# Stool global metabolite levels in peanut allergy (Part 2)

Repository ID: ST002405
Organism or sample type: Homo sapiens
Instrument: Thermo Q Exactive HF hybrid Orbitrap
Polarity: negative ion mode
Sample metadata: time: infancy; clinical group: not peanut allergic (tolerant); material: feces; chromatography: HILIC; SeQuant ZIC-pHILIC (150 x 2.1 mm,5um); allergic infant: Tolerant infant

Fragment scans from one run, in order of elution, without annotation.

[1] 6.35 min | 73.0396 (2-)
73.0285 100%

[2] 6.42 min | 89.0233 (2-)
54.1315 1%
59.0126 1%
70.1761 2%
70.3462 2%
70.3908 2%
70.7030 2%
71.0128 2%
73.3261 1%
73.3739 1%
76.4038 2%
76.4556 2%
77.9488 2%
83.5390 2%
83.6393 2%
89.0234 100%
91.8576 2%
96.2357 1%
107.8883 2%

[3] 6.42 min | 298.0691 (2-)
57.0332 6%
85.0284 53%
111.0078 7%
123.0073 7%
123.0443 12%
129.0186 18%
147.0292 15%
151.0395 15%
165.0547 8%
166.0623 6%
182.0211 5%
191.0197 15%
194.0322 7%
197.0452 37%
208.0469 5%
211.0603 5%
225.0769 100%
265.0714 5%

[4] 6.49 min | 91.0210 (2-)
59.9662 11%
74.9897 100%
75.9613 6%
91.0211 19%
93.0004 70%

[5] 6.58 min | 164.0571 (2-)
106.0276 16%
121.0511 7%
147.0304 4%
147.0430 1%
149.0340 5%
156.1819 1%
164.0573 100%

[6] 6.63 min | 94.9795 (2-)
76.9690 100%
94.9796 40%

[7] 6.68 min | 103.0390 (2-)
59.0127 100%
103.0390 27%

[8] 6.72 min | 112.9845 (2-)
68.9947 100%
112.9842 7%

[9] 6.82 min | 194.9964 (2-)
80.9641 100%
194.9966 98%

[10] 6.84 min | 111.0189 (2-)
52.2379 1%
52.4935 1%
53.3832 1%
64.4193 1%
64.5256 1%
64.8870 1%
70.7006 1%
76.5565 2%
77.9470 1%
80.0154 2%
83.6723 2%
83.7321 2%
83.8176 1%
86.3677 1%
96.2305 2%
101.2761 2%
111.0191 100%
118.1684 2%

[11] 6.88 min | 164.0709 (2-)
72.0080 26%
106.0276 9%
120.0447 7%
121.0506 4%
147.0444 100%
164.0706 89%

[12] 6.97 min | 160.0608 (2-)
58.0287 18%
70.0288 16%
70.7029 4%
72.0442 5%
74.0237 100%
84.0446 29%
88.0394 85%
98.0236 27%
98.0597 9%
114.0548 13%
116.0345 41%
118.0497 11%
130.0499 23%
160.0609 91%

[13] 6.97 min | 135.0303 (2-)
65.0135 7%
92.0244 63%
133.0150 3%
135.0304 100%

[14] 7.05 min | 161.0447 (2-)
59.0128 15%
69.0333 6%
71.0127 29%
72.9921 28%
73.0284 54%
85.0285 15%
87.0077 50%
99.0077 5%
99.0441 36%
101.0234 77%
143.0342 100%
159.0293 18%
161.0450 61%

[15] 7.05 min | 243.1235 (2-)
99.0077 6%
110.0239 14%
111.0191 23%
152.0344 3%
181.1226 8%
183.1021 7%
199.1338 16%
200.0561 6%
207.1026 5%
225.1131 42%
243.1239 100%

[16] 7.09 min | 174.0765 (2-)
58.0287 18%
75.0117 12%
132.0658 100%
156.0751 48%
174.0764 71%

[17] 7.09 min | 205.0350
71.0128 5%
73.0285 9%
87.0078 8%
101.0234 14%
125.0235 8%
159.0292 4%
161.0450 100%
205.0353 16%

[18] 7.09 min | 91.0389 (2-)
59.0128 31%
59.9662 10%
74.9897 100%
75.9610 7%
93.0004 71%

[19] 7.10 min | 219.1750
77.9480 1%
79.8705 1%
79.9955 1%
155.8881 1%
155.9005 1%
157.0122 1%
219.1754 100%

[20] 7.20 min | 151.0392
80.0743 5%
93.0334 5%
107.0493 100%
121.0282 4%
123.0436 6%
133.9000 4%
136.0152 4%
151.0394 76%

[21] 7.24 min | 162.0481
59.0127 22%
60.0159 6%
71.0127 30%
72.0161 23%
73.0284 56%
74.0317 52%
85.0283 6%
86.0315 17%
87.0077 54%
88.0111 53%
101.0232 55%
102.0268 99%
144.0368 5%
160.0325 40%
162.0484 100%

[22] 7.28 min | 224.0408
61.9873 100%

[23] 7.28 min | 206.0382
73.0284 7%
87.0073 6%
101.0230 5%
102.0267 10%
160.0323 5%
161.0450 17%
162.0484 100%
206.0383 14%

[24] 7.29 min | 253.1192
66.0338 8%
94.0288 34%
124.0395 32%
128.0707 2%
223.1091 6%
253.1196 100%

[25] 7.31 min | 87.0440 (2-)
50.5259 3%
55.8402 3%
64.4167 4%
70.2547 4%
73.2156 3%
73.2719 4%
73.4319 3%
74.9108 3%
76.6633 5%
76.7277 4%
80.2076 4%
87.0441 100%
96.3842 4%

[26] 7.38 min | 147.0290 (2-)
57.0334 21%
59.0127 100%
61.9871 23%
71.0126 11%
72.9920 7%
75.0074 27%
77.9477 9%
79.9559 31%
80.0735 8%
83.0127 8%
83.6873 7%
89.0229 7%
111.0074 7%
129.0184 14%
133.8837 8%
133.8933 8%
147.0292 38%
156.1706 9%

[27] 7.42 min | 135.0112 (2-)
63.9610 9%
65.0135 12%
76.9689 8%
79.9558 9%
92.0244 100%

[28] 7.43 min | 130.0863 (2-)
51.4845 1%
54.1320 1%
75.9387 1%
75.9948 1%
79.4435 1%
79.5532 1%
79.5788 1%
82.9415 1%
82.9697 1%
82.9934 1%
86.3706 1%
88.2534 1%
91.0103 1%
105.7837 1%
107.8905 1%
130.0865 100%
134.0495 1%

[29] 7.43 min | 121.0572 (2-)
54.1280 9%
59.0127 100%
70.6972 9%
76.5018 8%
76.5522 8%
76.5601 7%
76.6743 9%
80.0980 7%
83.5634 9%
83.6664 8%
87.5747 8%
107.8842 9%
139.1124 56%
156.0461 11%
183.1021 11%
184.3583 10%
184.4818 10%
232.5230 8%

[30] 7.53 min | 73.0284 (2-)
62.3634 1%
64.8751 1%
70.3149 1%
70.3542 1%
70.3766 1%
70.3924 1%
70.4005 1%
70.4891 1%
73.0284 100%
76.5813 1%
76.6258 1%
76.6579 1%
80.0675 1%
80.0924 1%
80.1065 1%
80.1473 1%
83.7471 1%
86.3735 1%

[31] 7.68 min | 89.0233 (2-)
54.1322 1%
58.9407 1%
59.0125 3%
71.0125 5%
75.3546 2%
75.7234 1%
75.7684 1%
75.7931 1%
79.2286 1%
82.5227 1%
82.8474 1%
86.0627 1%
86.4287 2%
86.7204 1%
87.0069 2%
89.0234 100%
96.2353 2%
107.8879 2%

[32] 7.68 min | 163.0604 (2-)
71.0128 7%
73.0285 43%
75.0078 4%
81.0337 4%
83.0127 3%
87.0439 2%
99.0441 9%
101.0234 4%
119.0344 7%
145.0500 30%
163.0607 100%

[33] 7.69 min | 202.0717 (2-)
59.0127 6%
61.9873 6%
84.0445 13%
112.0396 1%
140.0709 7%
156.0661 6%
158.0815 3%
184.0611 4%
202.0719 100%

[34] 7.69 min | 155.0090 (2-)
111.0190 100%
155.0093 4%

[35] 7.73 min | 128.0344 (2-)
54.1319 2%
73.4745 2%
73.4849 2%
74.8020 1%
76.7125 3%
76.7511 2%
76.8013 2%
76.8386 2%
76.8753 2%
77.9504 2%
80.2922 2%
83.7898 2%
84.5483 2%
107.8878 2%
121.7973 2%
128.0345 100%
133.9976 3%

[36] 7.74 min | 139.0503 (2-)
80.0369 36%
95.0605 100%
121.0399 42%
139.0505 83%

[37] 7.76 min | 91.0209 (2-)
59.0128 16%
59.9662 11%
74.9897 100%
75.9612 5%
91.0211 18%
93.0003 69%

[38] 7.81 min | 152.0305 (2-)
59.0127 22%
79.9564 15%
96.9591 100%
108.0439 5%
245.0495 27%

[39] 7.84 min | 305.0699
59.0128 8%
79.9562 3%
96.9591 51%
225.1131 17%
300.3741 2%
305.0703 100%

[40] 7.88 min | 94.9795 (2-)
76.9690 100%
94.9796 42%

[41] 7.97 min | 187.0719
58.0287 31%
101.0711 6%
125.0238 3%
125.0712 63%
127.0505 65%
128.0345 12%
143.0820 10%
145.0611 69%
169.0613 33%
187.0724 100%

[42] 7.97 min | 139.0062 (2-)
79.9563 51%
80.0369 14%
80.9642 9%
95.0605 39%
121.0399 17%
139.0063 100%

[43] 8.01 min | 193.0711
58.9420 2%
59.0128 30%
71.0128 27%
72.9920 5%
73.0285 15%
75.0075 4%
83.0124 3%
85.0285 14%
87.0072 4%
89.0234 42%
97.0282 3%
99.0071 3%
101.0235 34%
107.8885 3%
113.0234 38%
131.0338 2%
175.0601 3%
193.0715 100%

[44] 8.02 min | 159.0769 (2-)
87.0553 5%
88.0394 42%
98.0598 4%
115.0867 30%
159.0769 100%

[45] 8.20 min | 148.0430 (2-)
73.6037 45%
76.7354 59%
76.7398 58%
76.7438 55%
77.9494 53%
80.2941 72%
83.8674 45%
83.8727 66%
83.9872 58%
86.9756 43%
87.8178 69%
100.0391 98%
101.4806 60%
121.7953 51%
134.0539 84%
148.0425 100%
156.3316 44%
156.3553 67%

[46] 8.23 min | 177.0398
59.0124 5%
71.0129 5%
75.0072 4%
85.0285 10%
87.0078 100%
115.0396 5%
177.0402 16%

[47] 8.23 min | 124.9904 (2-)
79.9564 51%
94.9799 28%
106.9798 7%
124.9906 100%

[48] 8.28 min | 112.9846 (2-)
68.9947 100%
112.9846 7%

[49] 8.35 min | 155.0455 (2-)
72.9921 11%
81.0448 9%
93.0448 19%
109.0398 68%
137.0348 27%
155.0456 100%

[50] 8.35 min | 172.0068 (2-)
79.9563 26%
107.0361 1%
108.0445 4%
130.0504 2%
172.0069 100%

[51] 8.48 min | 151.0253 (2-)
108.0193 22%
126.0300 2%
151.0255 100%

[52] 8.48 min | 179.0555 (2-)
59.0128 6%
71.0128 6%
73.0284 10%
75.0078 10%
76.6632 1%
77.9456 1%
89.0234 28%
99.0438 2%
101.0231 2%
133.0490 3%
133.9434 1%
143.0337 3%
161.0451 15%
179.0557 100%

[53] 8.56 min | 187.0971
125.0963 82%
187.0973 100%

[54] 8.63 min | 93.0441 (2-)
58.9371 12%
59.9839 22%
70.7002 17%
71.0128 100%
74.9895 20%
76.9863 50%
77.8021 12%
77.9458 21%
82.3822 14%
83.0770 14%
83.1769 12%
83.3244 13%
83.5807 12%
86.3657 13%
87.4806 13%
94.9969 50%
99.0440 14%
107.8866 15%

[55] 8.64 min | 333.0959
78.9580 58%
96.9686 16%
197.0218 50%
215.0326 13%
333.0966 100%

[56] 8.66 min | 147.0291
57.0331 6%
72.9916 26%
79.9649 6%
80.0033 7%
80.0744 8%
85.0285 66%
105.9156 6%
107.8853 9%
129.0186 100%
134.0353 7%

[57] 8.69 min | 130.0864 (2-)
54.1347 1%
57.0803 1%
59.0126 1%
70.1605 1%
73.0419 1%
73.1230 1%
73.1781 1%
76.3115 1%
76.3310 1%
76.3450 1%
76.3951 1%
77.9509 1%
79.7006 1%
83.4772 1%
83.4988 1%
96.0689 1%
130.0866 100%
133.8769 1%

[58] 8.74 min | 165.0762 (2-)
57.0335 21%
59.0128 31%
69.0335 18%
71.0127 10%
73.0285 33%
81.0336 20%
85.0285 20%
87.0442 100%
99.0443 17%
103.0391 12%
117.0548 46%
147.0656 39%
149.0090 11%
165.0764 99%

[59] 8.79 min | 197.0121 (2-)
78.9581 4%
80.9642 100%
197.0116 58%

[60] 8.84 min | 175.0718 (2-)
86.0601 11%
132.0658 100%
175.0745 4%

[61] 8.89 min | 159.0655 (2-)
70.4426 1%
77.9512 1%
81.0335 1%
83.0492 13%
83.6514 1%
83.6975 1%
88.0394 1%
95.0490 2%
101.6910 1%
107.8901 1%
113.0600 16%
113.8518 1%
115.0868 1%
121.0287 1%
136.1985 1%
156.3708 1%
157.0499 15%
159.0655 100%

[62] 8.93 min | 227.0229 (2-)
79.9562 5%
80.9641 66%
115.0391 7%
127.0391 6%
209.0125 5%
227.0232 100%

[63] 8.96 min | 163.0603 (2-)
57.0331 2%
59.0126 2%
69.0335 4%
71.0127 3%
85.0285 3%
87.0433 1%
99.0434 1%
117.0547 26%
145.0499 9%
163.0606 100%

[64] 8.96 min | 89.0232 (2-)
59.0126 1%
59.4646 1%
70.1676 1%
71.0123 3%
73.1520 1%
73.1826 1%
73.1868 3%
73.2619 1%
76.4008 2%
76.4053 2%
77.9469 2%
83.4050 1%
83.5078 2%
86.3665 2%
89.0234 100%
96.2269 2%
106.2654 1%
107.8857 2%

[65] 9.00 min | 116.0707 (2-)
51.2763 1%
54.1306 1%
58.9391 1%
73.0064 1%
76.6880 2%
76.7121 2%
77.9473 2%
81.9424 1%
83.4679 1%
83.7883 1%
91.6812 2%
96.2343 2%
107.8861 1%
116.0708 100%
121.7916 2%
133.9767 1%
133.9869 2%

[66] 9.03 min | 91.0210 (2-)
59.0127 5%
59.9662 11%
74.9898 100%
75.9612 5%
91.0212 18%
93.0004 72%

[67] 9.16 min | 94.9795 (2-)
76.9690 100%
94.9797 41%

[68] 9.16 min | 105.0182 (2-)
59.0127 10%
72.9921 33%
75.0076 22%
75.6715 1%
75.8639 1%
77.9481 1%
79.1835 2%
79.2036 2%
79.2240 1%
79.2548 2%
82.8226 2%
91.5218 1%
95.3724 1%
100.2153 1%
105.0184 100%
117.1279 1%

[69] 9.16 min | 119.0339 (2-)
59.0128 100%
73.0283 15%
76.2586 4%
76.4053 5%
77.9484 5%
79.8408 4%
83.4516 4%
83.4794 5%
83.5087 6%
87.4399 5%
101.0570 5%
106.2522 4%
119.0342 20%
121.7944 5%

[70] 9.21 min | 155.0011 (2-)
79.9563 30%
80.9640 1%
94.9798 26%
136.9900 2%
155.0013 100%

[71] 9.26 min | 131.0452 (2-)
54.1318 5%
58.9418 6%
64.4224 6%
70.0954 5%
70.7042 5%
76.3161 5%
76.3611 5%
76.4280 6%
76.5836 5%
83.5362 6%
83.5959 5%
83.6799 5%
83.8806 5%
88.0394 100%
121.7973 5%
125.0448 4%
133.9477 7%

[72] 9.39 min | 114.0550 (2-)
56.1989 1%
64.7144 1%
70.2467 1%
76.5752 1%
79.9254 2%
96.2357 1%
101.4005 1%
107.8835 1%
114.0551 100%
133.9781 2%
134.1396 1%

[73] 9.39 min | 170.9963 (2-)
59.0127 4%
96.9591 48%
109.0397 2%
127.0503 8%
153.0299 3%
170.9964 100%

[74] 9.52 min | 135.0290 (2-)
59.0127 10%
71.0127 4%
72.9922 12%
75.0077 95%
117.0183 9%
135.0291 100%
